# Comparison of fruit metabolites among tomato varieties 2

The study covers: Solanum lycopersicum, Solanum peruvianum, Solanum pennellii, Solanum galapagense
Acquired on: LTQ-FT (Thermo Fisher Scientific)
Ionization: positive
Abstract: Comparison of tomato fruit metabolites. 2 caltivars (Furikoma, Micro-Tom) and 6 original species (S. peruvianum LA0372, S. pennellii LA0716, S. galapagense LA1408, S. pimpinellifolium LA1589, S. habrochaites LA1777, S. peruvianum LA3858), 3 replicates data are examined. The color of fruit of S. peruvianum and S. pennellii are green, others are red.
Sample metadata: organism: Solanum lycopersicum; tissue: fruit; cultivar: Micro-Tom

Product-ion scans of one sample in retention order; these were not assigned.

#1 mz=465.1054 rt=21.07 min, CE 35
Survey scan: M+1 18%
303.117 100

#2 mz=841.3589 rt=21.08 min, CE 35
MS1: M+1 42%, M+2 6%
401.230 4
464.305 10
490.334 5
522.174 11
603.254 5
626.262 16
629.293 11
643.179 12
647.163 64
652.294 48
670.003 5
679.206 81
684.107 54
773.162 7
791.283 13
805.261 4
809.168 100
823.081 9

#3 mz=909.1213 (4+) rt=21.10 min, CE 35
864.499 27
866.701 15
868.746 45
870.898 24
871.559 37
873.229 72
875.928 57
880.046 58
880.722 46
889.227 24
891.710 30
893.840 57
896.234 48
1067.219 15
1067.925 26
1080.903 22
1086.548 52
1119.105 14
1134.899 14
1149.607 14
1158.260 15
1161.383 36
1162.308 15
1163.585 14
1167.092 34
1167.839 26
1172.859 68
1173.705 100

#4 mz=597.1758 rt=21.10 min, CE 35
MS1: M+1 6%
287.147 100
288.102 77
289.181 83
434.937 4
448.923 7
450.072 9
451.148 29

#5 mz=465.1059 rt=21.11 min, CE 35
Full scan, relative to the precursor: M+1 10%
303.096 100

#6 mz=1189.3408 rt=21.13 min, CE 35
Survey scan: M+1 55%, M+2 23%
401.405 34
413.468 81
431.057 60
507.136 30
552.319 28
592.373 57
593.286 54
594.617 39
630.458 21
652.308 32
653.282 100
654.531 44
738.538 11
754.942 12
755.756 79
781.589 21
870.946 31
878.991 13
942.573 13
960.848 78
1027.498 47
1106.762 23
1107.491 33
1158.657 48
1159.424 50
1170.641 13
1171.282 15

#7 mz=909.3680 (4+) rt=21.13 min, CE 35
864.422 27
866.455 13
868.385 23
868.994 42
871.334 53
872.188 12
873.081 41
875.940 81
880.300 89
884.810 22
887.253 15
889.243 25
891.566 28
893.477 46
896.106 34
1061.310 15
1067.457 33
1074.732 12
1080.485 25
1086.320 33
1118.797 17
1128.958 12
1161.139 24
1163.316 14
1167.167 69
1172.946 100
1173.589 54
1178.925 14

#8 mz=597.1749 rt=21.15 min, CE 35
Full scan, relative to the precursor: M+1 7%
287.084 100
288.050 76
289.053 78
432.974 3
435.017 4
448.923 6
449.938 10
451.084 28
597.174 4

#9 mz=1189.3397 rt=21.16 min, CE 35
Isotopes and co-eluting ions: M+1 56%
576.308 12
592.476 41
593.189 24
653.401 34
718.022 12
756.604 30
757.408 21
814.528 44
817.363 11
819.047 11
849.079 21
864.714 16
929.551 34
940.792 19
961.016 50
976.360 12
1027.063 12
1041.464 35
1044.362 15
1088.275 16
1099.072 12
1099.948 19
1105.579 12
1107.784 69
1122.561 30
1149.373 25
1158.660 100
1171.802 20

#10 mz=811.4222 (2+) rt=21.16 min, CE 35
308.313 3
666.218 15
666.995 4
679.874 14
680.555 56
722.984 19
728.103 6
736.777 100
737.492 33
788.409 19
789.260 5
793.228 5
793.852 9
794.629 4
802.130 3
1065.476 4
1066.446 8
1164.480 9
1165.518 19
1166.604 6
1221.739 6
1222.578 8

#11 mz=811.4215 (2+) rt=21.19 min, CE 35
666.229 11
667.036 4
680.231 45
680.937 17
723.003 16
728.048 5
736.453 21
737.078 100
788.298 15
789.036 10
793.614 7
794.437 4
802.293 3
1065.593 4
1066.466 7
1164.635 8
1165.545 15
1166.497 9
1221.473 3
1222.552 7
1223.582 3

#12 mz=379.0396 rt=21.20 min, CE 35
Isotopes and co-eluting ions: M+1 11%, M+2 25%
309.903 33
310.915 100

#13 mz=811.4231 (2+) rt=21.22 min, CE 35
308.316 3
666.407 14
680.234 55
680.980 15
722.977 16
728.006 5
736.787 100
737.452 32
788.494 27
793.595 13
994.537 3
995.432 3
1065.412 5
1066.430 7
1164.562 8
1165.515 19
1166.564 5
1221.570 4
1222.513 8
1223.610 4

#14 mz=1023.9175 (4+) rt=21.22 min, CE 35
969.480 13
972.067 6
973.915 20
976.261 19
976.910 9
980.872 33
989.911 6
992.557 7
994.251 26
996.649 15
998.681 32
1001.219 55
1005.680 95
1008.284 6
1187.171 13
1193.156 31
1195.914 7
1201.757 8
1206.502 9
1214.752 8
1220.605 23
1231.411 20
1285.883 9
1295.778 11
1298.430 8
1301.657 29
1307.597 100
1340.523 23

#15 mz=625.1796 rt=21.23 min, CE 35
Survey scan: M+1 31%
317.123 100
413.207 4
478.911 18
607.376 5

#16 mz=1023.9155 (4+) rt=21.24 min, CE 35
955.562 8
964.459 13
967.141 9
969.215 18
973.794 26
976.219 26
980.470 16
989.698 16
996.253 14
998.589 9
1000.852 30
1001.488 12
1005.429 82
1134.644 12
1167.639 13
1181.057 8
1186.936 19
1192.850 34
1201.621 8
1206.036 11
1214.827 9
1230.993 28
1279.582 8
1286.112 8
1297.548 13
1301.165 24
1307.109 100
1310.656 8

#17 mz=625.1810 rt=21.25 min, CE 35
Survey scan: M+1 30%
317.108 100
413.308 4
478.926 15
607.304 6

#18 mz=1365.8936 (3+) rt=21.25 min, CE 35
1125.463 7
1129.114 7
1134.747 10
1162.347 14
1167.275 7
1168.181 33
1171.244 5
1177.997 12
1186.829 22
1187.524 8
1192.929 100
1193.658 17
1286.310 11
1292.032 7
1298.395 5
1301.976 12
1307.179 20
1322.167 6
1322.796 6
1327.920 8
1331.198 15
1334.519 11
1338.526 5
1340.411 46
1681.446 6
1691.088 7
1701.730 6
1801.923 8

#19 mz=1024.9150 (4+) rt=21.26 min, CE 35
964.945 7
969.793 10
974.125 8
976.615 18
980.995 18
990.205 8
992.090 6
994.544 15
996.853 13
997.647 5
998.842 27
1001.396 34
1005.872 87
1168.207 6
1186.739 6
1187.546 11
1193.381 21
1201.641 5
1202.368 7
1206.866 9
1220.536 10
1221.267 14
1231.735 8
1286.121 9
1301.645 13
1302.253 8
1307.830 100
1340.895 16

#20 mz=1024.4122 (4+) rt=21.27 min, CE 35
969.340 12
971.695 13
973.661 13
976.309 21
980.753 26
989.634 10
994.024 18
996.730 11
998.538 30
1000.167 6
1001.062 28
1005.440 76
1160.165 6
1186.773 8
1192.709 18
1201.447 16
1220.496 14
1231.181 9
1279.741 6
1285.510 16
1292.763 12
1295.732 6
1298.115 9
1301.157 27
1301.921 7
1307.206 100
1340.143 9
1340.754 7

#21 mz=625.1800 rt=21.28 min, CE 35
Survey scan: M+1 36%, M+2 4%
317.067 100
413.292 6
478.925 18
607.263 11

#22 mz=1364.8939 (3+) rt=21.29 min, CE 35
1125.599 11
1128.766 16
1134.710 16
1152.810 7
1155.798 8
1167.911 38
1177.889 7
1180.667 13
1186.967 36
1192.418 39
1193.052 100
1297.504 16
1301.486 13
1306.737 12
1307.595 9
1325.309 11
1326.601 9
1328.107 7
1329.069 7
1330.913 14
1331.525 8
1334.407 18
1339.978 22
1340.723 35
1347.232 8
1788.967 12
1801.475 7
1802.182 9

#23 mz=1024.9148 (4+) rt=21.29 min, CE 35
921.209 6
964.796 9
969.483 11
973.899 18
976.631 16
981.035 28
992.118 11
994.351 26
997.011 12
998.879 32
1001.412 41
1005.795 85
1168.206 6
1187.304 13
1193.329 24
1196.097 8
1201.856 11
1206.323 5
1214.855 5
1220.932 13
1226.039 7
1231.634 14
1285.925 13
1293.323 6
1295.536 8
1301.792 28
1307.705 100
1340.729 21

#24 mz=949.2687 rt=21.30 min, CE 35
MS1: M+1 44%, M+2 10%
303.144 100
315.246 7
344.968 11
369.111 11
428.094 5
446.952 7
448.886 13
455.472 8
464.990 31
482.269 6
484.750 14
491.254 18
625.274 8
640.890 15
647.187 6
742.459 5
785.119 5
786.734 20
799.044 5
802.825 15
855.788 14
888.476 9
889.321 10
905.527 9
912.526 15
930.319 6
931.131 15
932.553 5

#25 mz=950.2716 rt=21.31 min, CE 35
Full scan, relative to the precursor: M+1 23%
303.229 22
345.046 19
346.100 25
357.354 22
438.224 19
449.042 16
466.171 27
484.241 22
560.129 20
594.107 20
611.486 12
625.422 19
639.412 14
642.180 22
648.025 15
652.926 12
769.838 14
788.536 27
804.063 34
812.166 19
818.151 24
880.568 16
889.384 16
906.217 14
930.466 42
931.165 27
932.103 77
936.890 100

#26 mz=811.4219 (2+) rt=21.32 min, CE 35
666.186 9
666.865 3
680.259 41
680.932 10
722.835 8
723.612 4
728.191 5
736.923 100
737.871 4
788.340 13
789.076 8
793.779 9
802.149 4
995.419 3
1066.508 5
1164.521 7
1165.535 16
1166.539 6
1221.504 3
1222.507 8

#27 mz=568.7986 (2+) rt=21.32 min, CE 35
211.167 18
241.430 16
302.691 20
369.222 41
388.272 32
406.322 17
412.359 27
417.279 15
430.065 43
439.330 23
440.992 28
447.017 27
448.560 26
478.464 22
487.185 21
493.783 27
496.011 25
503.743 16
524.322 18
525.478 23
531.498 27
539.132 24
548.297 73
549.988 51
550.717 100
551.373 73
552.662 23
559.844 15

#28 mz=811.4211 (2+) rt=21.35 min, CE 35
666.420 16
679.791 11
680.479 37
681.472 4
723.088 13
728.168 3
736.949 100
737.979 4
788.293 14
788.906 6
793.665 8
802.120 3
995.494 4
1066.466 7
1164.622 7
1165.567 14
1166.531 4
1221.568 3
1222.527 6

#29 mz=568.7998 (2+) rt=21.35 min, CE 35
184.266 9
226.125 9
375.719 11
394.068 14
406.305 16
409.888 9
413.842 11
416.346 10
422.583 14
430.203 47
431.140 15
439.430 24
444.852 9
469.498 11
487.528 32
493.164 13
507.435 18
508.718 12
525.270 26
533.016 20
540.342 15
545.334 10
547.912 23
550.206 100
551.207 15
552.255 11
769.989 9
1014.813 10

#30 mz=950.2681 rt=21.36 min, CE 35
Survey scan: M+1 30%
303.197 34
369.270 23
465.248 33
575.295 26
591.659 52
625.411 33
643.126 29
654.009 28
663.439 40
752.098 53
770.465 83
776.336 26
785.215 23
821.056 23
838.645 37
846.170 50
859.834 38
875.239 27
876.636 73
880.792 75
881.439 100
905.315 67
909.393 90
917.674 43
920.696 55
921.522 36
922.569 31
932.330 31

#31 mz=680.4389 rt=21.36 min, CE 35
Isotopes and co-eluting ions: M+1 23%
435.342 3
547.261 10
576.381 100
662.446 8

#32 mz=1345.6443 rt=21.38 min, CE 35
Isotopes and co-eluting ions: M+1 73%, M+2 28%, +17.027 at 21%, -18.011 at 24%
451.175 100

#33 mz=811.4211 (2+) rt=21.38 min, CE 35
666.210 16
666.985 6
680.249 59
680.977 19
722.815 11
723.476 6
728.347 4
736.779 100
737.489 40
788.288 17
788.993 5
793.750 12
802.238 7
995.458 3
1065.442 5
1066.426 10
1164.503 8
1165.450 18
1166.452 6
1221.797 4
1222.678 5
1223.509 5

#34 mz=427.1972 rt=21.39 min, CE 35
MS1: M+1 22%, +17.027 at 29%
184.235 15
189.209 5
219.180 10
243.225 3
263.057 4
264.066 10
265.090 16
271.296 3
273.216 12
281.189 5
284.239 7
285.220 13
291.352 8
307.709 4
321.244 6
329.320 6
330.690 20
355.225 13
363.411 4
380.714 7
382.775 20
384.158 6
396.364 11
397.439 4
400.290 14
408.359 40
409.352 100
410.415 8

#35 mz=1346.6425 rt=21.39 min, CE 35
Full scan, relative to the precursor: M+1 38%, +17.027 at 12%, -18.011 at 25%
700.462 34
1167.161 44
1200.618 36
1307.648 100

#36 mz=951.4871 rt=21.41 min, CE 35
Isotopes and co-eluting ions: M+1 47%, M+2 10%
493.088 46
571.443 25
574.481 24
609.190 29
627.645 47
711.429 25
712.865 100
727.393 25
759.449 16
771.271 54
789.618 20
862.544 47
901.227 18
906.601 7
907.242 16
919.410 12
933.393 43

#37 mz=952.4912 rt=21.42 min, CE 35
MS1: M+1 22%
309.127 15
333.279 30
421.257 17
441.116 32
444.077 18
478.413 9
518.235 16
524.390 32
577.425 21
626.615 57
628.170 14
644.917 42
772.355 24
790.252 78
791.235 13
795.691 10
823.075 55
845.336 34
870.610 38
877.009 89
890.620 21
901.940 19
908.649 38
916.651 37
920.276 79
920.963 100
933.756 12
934.411 89

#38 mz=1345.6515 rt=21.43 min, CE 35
879.859 73
1165.530 100

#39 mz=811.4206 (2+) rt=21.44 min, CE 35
308.205 4
665.735 3
666.492 19
680.232 45
681.051 18
722.734 16
723.571 8
728.050 9
736.759 100
737.493 33
788.478 21
789.455 3
793.738 11
801.989 4
995.365 3
1066.430 7
1164.492 7
1165.537 17
1166.490 5
1221.642 4
1222.568 8
1223.505 3

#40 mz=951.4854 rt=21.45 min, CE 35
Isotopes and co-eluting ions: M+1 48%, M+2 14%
308.247 29
377.002 27
433.258 47
477.312 36
505.474 34
506.367 53
625.983 100
626.958 67
747.788 70
770.955 59
788.081 13
789.237 45
830.220 39
861.110 33
862.823 81
865.379 13
871.652 75
907.585 10
919.445 23
933.455 81

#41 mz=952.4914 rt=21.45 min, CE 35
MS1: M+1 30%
440.208 31
462.213 13
537.176 16
544.598 22
576.260 13
628.445 15
661.368 14
720.232 23
790.432 69
805.553 14
817.382 18
823.278 100
830.035 11
845.051 57
877.304 33
898.288 25
902.350 31
905.460 67
907.140 44
908.367 55
910.314 12
916.523 15
920.382 32
928.574 13
934.239 26
935.264 13
937.064 25
939.194 39

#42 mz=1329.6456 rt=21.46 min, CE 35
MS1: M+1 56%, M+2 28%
1035.462 100
1183.732 30

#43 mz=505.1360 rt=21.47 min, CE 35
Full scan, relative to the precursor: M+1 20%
184.061 6
260.929 5
303.156 6
305.234 9
318.804 12
325.088 8
340.107 10
342.214 12
343.246 58
366.315 7
385.459 13
401.158 8
414.319 11
417.242 13
423.669 21
432.026 8
434.231 24
444.214 31
445.182 17
455.292 16
459.509 10
460.138 6
468.911 11
469.820 12
474.082 7
486.112 11
487.248 100
495.970 9

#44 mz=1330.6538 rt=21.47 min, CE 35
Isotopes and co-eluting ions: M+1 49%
560.988 72
1039.043 100

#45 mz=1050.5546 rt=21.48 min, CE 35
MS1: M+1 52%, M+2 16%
384.333 5
414.406 15
432.454 40
546.380 6
558.403 4
576.512 10
594.451 31
720.412 3
726.551 4
756.450 5
888.566 10
900.507 3
918.510 23
1002.485 26
1032.534 100

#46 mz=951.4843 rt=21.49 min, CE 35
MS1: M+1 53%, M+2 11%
308.051 8
377.049 54
451.328 19
520.073 14
541.283 13
609.332 52
627.151 59
631.307 40
671.250 21
695.038 58
697.661 11
703.488 15
720.924 35
771.185 28
789.251 28
891.305 17
919.348 100
932.774 28
933.403 15

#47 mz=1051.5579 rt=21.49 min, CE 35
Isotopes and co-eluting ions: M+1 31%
414.433 6
415.363 5
432.340 20
433.409 19
576.384 4
577.439 7
594.389 12
595.425 23
757.466 4
889.690 8
918.703 4
919.466 17
1003.463 22
1033.471 100

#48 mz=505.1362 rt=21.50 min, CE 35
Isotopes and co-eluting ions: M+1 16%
257.114 11
304.029 7
325.197 15
331.213 6
337.336 6
339.250 10
343.180 45
344.825 15
361.412 8
397.117 12
398.009 11
404.359 8
422.293 14
423.793 43
427.083 7
431.291 6
437.278 7
443.422 8
444.384 26
451.707 6
455.670 18
457.336 26
459.259 14
461.273 7
467.782 15
487.051 100
495.924 17
496.798 12

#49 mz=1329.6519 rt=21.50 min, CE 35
894.449 91
1045.190 95
1062.941 100

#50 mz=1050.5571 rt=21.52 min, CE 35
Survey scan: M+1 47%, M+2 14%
414.397 14
432.363 34
558.518 4
576.539 9
594.463 34
756.436 4
888.472 11
918.515 20
1002.619 27
1014.467 3
1032.471 100

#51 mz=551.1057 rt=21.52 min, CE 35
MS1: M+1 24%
303.088 100
